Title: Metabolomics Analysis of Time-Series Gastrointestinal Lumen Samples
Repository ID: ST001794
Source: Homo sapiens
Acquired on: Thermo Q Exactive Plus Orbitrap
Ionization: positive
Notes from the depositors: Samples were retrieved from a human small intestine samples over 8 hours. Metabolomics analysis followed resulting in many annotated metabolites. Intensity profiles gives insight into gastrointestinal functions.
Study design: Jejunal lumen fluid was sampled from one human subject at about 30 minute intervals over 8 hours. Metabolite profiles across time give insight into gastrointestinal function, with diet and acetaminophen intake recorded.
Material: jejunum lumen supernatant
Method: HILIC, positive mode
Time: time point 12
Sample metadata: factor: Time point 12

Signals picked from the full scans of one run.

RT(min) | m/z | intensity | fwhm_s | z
6.67 | 77.0387 | 1.5e6 | 3 | -
6.67 | 665.3787 | 1.2e6 | 3 | 1
6.67 | 83.0606 | 1.2e6 | 7 | -
6.67 | 214.0328 | 5.9e5 | 16 | 1
6.67 | 537.1730 | 4.7e5 | 3 | 1
6.67 | 328.2240 | 3.3e5 | 18 | 1
6.67 | 535.3059 | 2.5e5 | 2 | -
6.68 | 891.3315 | 8.8e5 | 2 | 1
6.68 | 194.0819 | 3.0e5 | 3 | -
6.68 | 508.2305 | 2.8e5 | 3 | -
6.69 | 60.0447 | 6.0e5 | 5 | -
6.69 | 478.1357 | 2.8e5 | 3 | -
6.70 | 150.1129 | 5.9e5 | 3 | -
6.71 | 316.2239 | 1.6e6 | 3 | 1
6.71 | 77.0387 | 1.4e6 | 5 | -
6.71 | 475.1724 | 1.2e6 | 2 | 1
6.71 | 542.2909 | 1.1e6 | 3 | 1
6.71 | 237.0877 | 6.4e5 | 4 | 1
6.71 | 75.1000 | 5.3e5 | 12 | -
6.71 | 336.1929 | 2.7e5 | 2 | -
6.71 | 413.2769 | 1.3e6 | 5 | 1
6.71 | 102.1280 | 9.2e5 | 5 | -
6.71 | 435.2589 | 5.2e5 | 3 | 1
6.72 | 406.1143 | 1.6e6 | 3 | 1
6.72 | 389.0878 | 5.6e5 | 3 | -
6.72 | 586.3602 | 5.0e5 | 2 | 1
6.72 | 434.1460 | 4.5e5 | 3 | 1
6.72 | 454.2083 | 4.5e5 | 2 | -
6.72 | 431.3852 | 3.0e5 | 25 | -
6.74 | 230.1870 | 7.8e5 | 2 | -
6.74 | 523.1938 | 3.6e5 | 3 | 1
6.74 | 544.3494 | 2.6e5 | 2 | -
6.75 | 254.1619 | 1.0e6 | 3 | 1
6.76 | 114.0916 | 4.1e5 | 24 | -
6.77 | 496.3278 | 2.1e6 | 3 | 1
6.77 | 541.3866 | 4.7e5 | 3 | 1
6.77 | 478.3176 | 3.5e5 | 2 | 1
6.77 | 357.2797 | 3.3e5 | 5 | -
6.77 | 518.3104 | 2.7e5 | 2 | 1
6.78 | 118.0654 | 2.4e6 | 3 | -
6.78 | 139.1236 | 1.3e6 | 3 | -
6.78 | 329.1505 | 1.2e6 | 3 | 1
6.78 | 304.1664 | 3.5e5 | 2 | -
6.78 | 113.1076 | 1.7e6 | 20 | -
6.78 | 515.3164 | 5.9e5 | 3 | 1
6.78 | 540.2749 | 3.3e5 | 2 | 1
6.79 | 450.1770 | 2.3e6 | 2 | 1
6.79 | 580.3356 | 3.8e5 | 2 | 1
6.80 | 102.1280 | 1.0e6 | 4 | -
6.80 | 263.1435 | 2.8e5 | 3 | -
6.81 | 118.0865 | 2.1e6 | 9 | -
6.81 | 75.1000 | 6.5e5 | 4 | -
6.81 | 454.2084 | 2.6e5 | 2 | -
6.82 | 504.2087 | 6.8e5 | 4 | 1
6.82 | 789.4528 | 3.6e5 | 2 | 1
6.82 | 115.1233 | 5.8e5 | 16 | -
6.82 | 368.1614 | 5.6e5 | 3 | 1
6.82 | 478.1356 | 2.7e5 | 2 | -
6.82 | 498.3297 | 2.7e5 | 3 | 1
6.82 | 174.1130 | 2.6e5 | 4 | -
6.83 | 257.2270 | 5.9e5 | 3 | -
6.84 | 139.1235 | 1.5e6 | 2 | -
6.84 | 102.1280 | 1.1e6 | 4 | -
6.84 | 532.2404 | 4.8e5 | 3 | 1
6.84 | 170.0928 | 2.7e5 | 3 | -
6.85 | 118.0865 | 2.3e6 | 6 | -
6.85 | 495.3804 | 1.6e6 | 2 | 1
6.85 | 556.3495 | 1.5e6 | 2 | -
6.85 | 354.1193 | 1.4e6 | 3 | 1
6.85 | 399.1773 | 1.3e6 | 2 | -
6.85 | 528.3182 | 9.8e5 | 2 | 1
6.85 | 414.1768 | 9.5e5 | 2 | -
6.85 | 275.1245 | 7.6e5 | 2 | -
6.85 | 516.2749 | 6.7e5 | 2 | 1
6.85 | 257.1140 | 6.7e5 | 2 | -
6.85 | 177.0550 | 4.9e5 | 4 | -
6.85 | 369.1189 | 4.9e5 | 3 | -
6.85 | 383.4004 | 3.3e5 | 2 | -
6.85 | 413.1564 | 2.9e5 | 1 | -
6.86 | 162.0553 | 1.6e6 | 3 | 1
6.86 | 336.1927 | 8.0e5 | 2 | -
6.87 | 83.0606 | 7.4e5 | 23 | -
6.87 | 315.1347 | 2.8e5 | 2 | -
6.87 | 295.1660 | 2.5e6 | 3 | 1
6.87 | 482.3125 | 4.5e5 | 3 | 1
6.87 | 301.1192 | 3.1e5 | 6 | 1
6.87 | 362.2083 | 2.8e5 | 4 | -
6.88 | 77.0387 | 1.5e6 | 8 | -
6.88 | 214.1475 | 5.4e5 | 6 | 1
6.88 | 214.0358 | 3.8e5 | 2 | -
6.89 | 713.0683 | 3.9e5 | 4 | 1
6.89 | 711.0717 | 2.9e5 | 6 | 1
6.90 | 305.1828 | 4.1e5 | 2 | 2
6.91 | 139.1233 | 1.8e6 | 5 | 1
6.91 | 313.1555 | 3.0e5 | 3 | 1
6.92 | 300.1562 | 6.3e5 | 2 | 1
6.92 | 401.2768 | 3.2e5 | 4 | -
6.92 | 489.3004 | 3.0e5 | 3 | -
6.92 | 279.1383 | 2.5e5 | 3 | -
6.93 | 102.1280 | 1.2e6 | 4 | -
6.93 | 511.2849 | 1.0e6 | 2 | 1
6.93 | 393.2140 | 5.8e5 | 2 | 1
6.93 | 366.2032 | 4.2e5 | 2 | 1
6.93 | 84.9114 | 3.2e5 | 3 | -
6.93 | 158.0676 | 2.7e5 | 3 | -
6.93 | 544.3129 | 2.6e5 | 2 | -
6.93 | 399.1772 | 1.0e6 | 2 | 1
6.93 | 158.1180 | 1.0e6 | 3 | -
6.93 | 345.2141 | 5.6e5 | 2 | -
6.93 | 257.1140 | 5.5e5 | 3 | -
6.93 | 214.0338 | 5.4e5 | 9 | 1
6.93 | 572.3443 | 4.7e5 | 2 | -
6.93 | 508.2304 | 4.0e5 | 2 | -
6.93 | 400.0917 | 3.8e5 | 2 | -
6.93 | 383.4005 | 2.6e5 | 2 | -
6.94 | 511.3756 | 1.7e6 | 2 | 1
6.94 | 77.0387 | 1.4e6 | 9 | 1
6.94 | 495.3805 | 1.0e6 | 2 | 1
6.94 | 275.1246 | 6.7e5 | 3 | 1
6.94 | 414.1768 | 5.6e5 | 2 | -
6.95 | 118.0865 | 2.5e6 | 4 | -
6.95 | 606.4241 | 2.2e6 | 3 | 1
6.95 | 139.1233 | 2.0e6 | 2 | -
6.96 | 330.1920 | 3.1e5 | 3 | 1
6.96 | 276.1590 | 2.9e5 | 2 | -
6.96 | 629.4023 | 2.6e5 | 2 | 1
6.97 | 409.1881 | 1.6e6 | 2 | 1
6.97 | 670.4080 | 5.5e5 | 4 | 1
6.97 | 159.0922 | 4.0e5 | 3 | -
6.97 | 243.0537 | 3.9e5 | 2 | -
6.97 | 144.0812 | 2.7e5 | 3 | -
6.98 | 118.0654 | 2.5e6 | 8 | 1
6.98 | 195.1152 | 2.5e6 | 3 | -
6.98 | 88.0759 | 2.4e6 | 7 | -
6.98 | 102.1280 | 1.2e6 | 4 | -
6.98 | 417.2384 | 1.1e6 | 2 | 1
6.98 | 227.0797 | 9.2e5 | 3 | 1
6.98 | 146.0604 | 4.6e5 | 3 | -
6.98 | 507.2747 | 3.3e5 | 2 | -
6.99 | 194.1089 | 8.9e5 | 3 | -
6.99 | 196.1219 | 8.7e5 | 3 | 1
6.99 | 235.1299 | 3.9e5 | 2 | -
6.99 | 487.2849 | 3.8e5 | 2 | -
6.99 | 678.4578 | 2.7e5 | 2 | -
7.00 | 103.0545 | 2.5e6 | 2 | 1
7.00 | 118.0865 | 2.4e6 | 8 | -
7.00 | 139.1234 | 2.1e6 | 4 | -
7.00 | 131.1183 | 1.8e6 | 2 | 1
7.00 | 402.2011 | 9.8e5 | 2 | 1
7.00 | 263.1397 | 8.3e5 | 6 | 1
7.00 | 114.0917 | 7.6e5 | 19 | 1
7.00 | 131.0495 | 7.1e5 | 2 | -
7.00 | 149.0602 | 6.3e5 | 2 | -
7.00 | 438.2725 | 4.4e5 | 3 | 1
7.00 | 91.0544 | 4.1e5 | 3 | -
7.00 | 387.2612 | 4.1e5 | 2 | -
7.00 | 107.0494 | 3.7e5 | 2 | -
7.00 | 167.0836 | 3.1e5 | 2 | -
7.00 | 488.3004 | 3.1e5 | 6 | -
7.00 | 173.1307 | 2.0e6 | 2 | -
7.00 | 631.3971 | 1.0e6 | 3 | 1
7.00 | 127.1251 | 7.2e5 | 2 | -
7.00 | 359.2298 | 6.0e5 | 2 | -
7.00 | 786.4736 | 3.3e5 | 2 | 1
7.00 | 615.4019 | 3.3e5 | 3 | 1
7.00 | 425.2760 | 2.5e5 | 2 | -
7.01 | 332.2189 | 1.3e6 | 3 | 1
7.01 | 354.2010 | 4.3e5 | 2 | 1
7.01 | 475.1723 | 3.9e5 | 5 | 1
7.01 | 346.2345 | 3.5e5 | 2 | -
7.01 | 181.0976 | 3.1e5 | 3 | -
7.01 | 270.1343 | 2.6e5 | 3 | -
7.01 | 639.4470 | 2.6e5 | 2 | -
7.02 | 244.0934 | 7.1e5 | 2 | -
7.02 | 385.2455 | 6.1e5 | 3 | 1
7.02 | 214.1453 | 4.3e5 | 5 | -
7.02 | 214.0301 | 4.0e5 | 6 | -
7.02 | 301.1192 | 3.1e5 | 3 | -
7.03 | 112.0508 | 7.1e5 | 2 | -
7.03 | 333.1454 | 5.3e5 | 3 | 1
7.03 | 418.1748 | 3.0e5 | 4 | -
7.04 | 583.3428 | 5.9e5 | 2 | -
7.04 | 144.9825 | 5.1e5 | 35 | -
7.04 | 134.1179 | 3.1e5 | 14 | -
7.04 | 370.1750 | 3.1e5 | 1 | -
7.04 | 292.1750 | 2.0e6 | 2 | 2
7.04 | 240.1239 | 4.3e5 | 3 | -
7.04 | 282.0495 | 3.6e5 | 2 | -
7.04 | 318.1920 | 2.9e5 | 3 | 1
7.05 | 152.0710 | 2.0e6 | 3 | 1
7.05 | 75.1000 | 1.1e6 | 6 | -
7.05 | 112.8960 | 6.8e5 | 2 | -
7.06 | 113.1076 | 2.0e6 | 2 | -
7.06 | 122.0967 | 3.5e5 | 11 | -
7.06 | 280.8192 | 2.9e5 | 5 | -
7.08 | 214.1500 | 4.1e5 | 3 | 1
7.08 | 431.2872 | 3.7e5 | 3 | 1
7.08 | 290.8480 | 2.2e6 | 4 | 1
7.08 | 252.0462 | 1.5e6 | 5 | 1
7.08 | 206.8865 | 9.9e5 | 4 | -
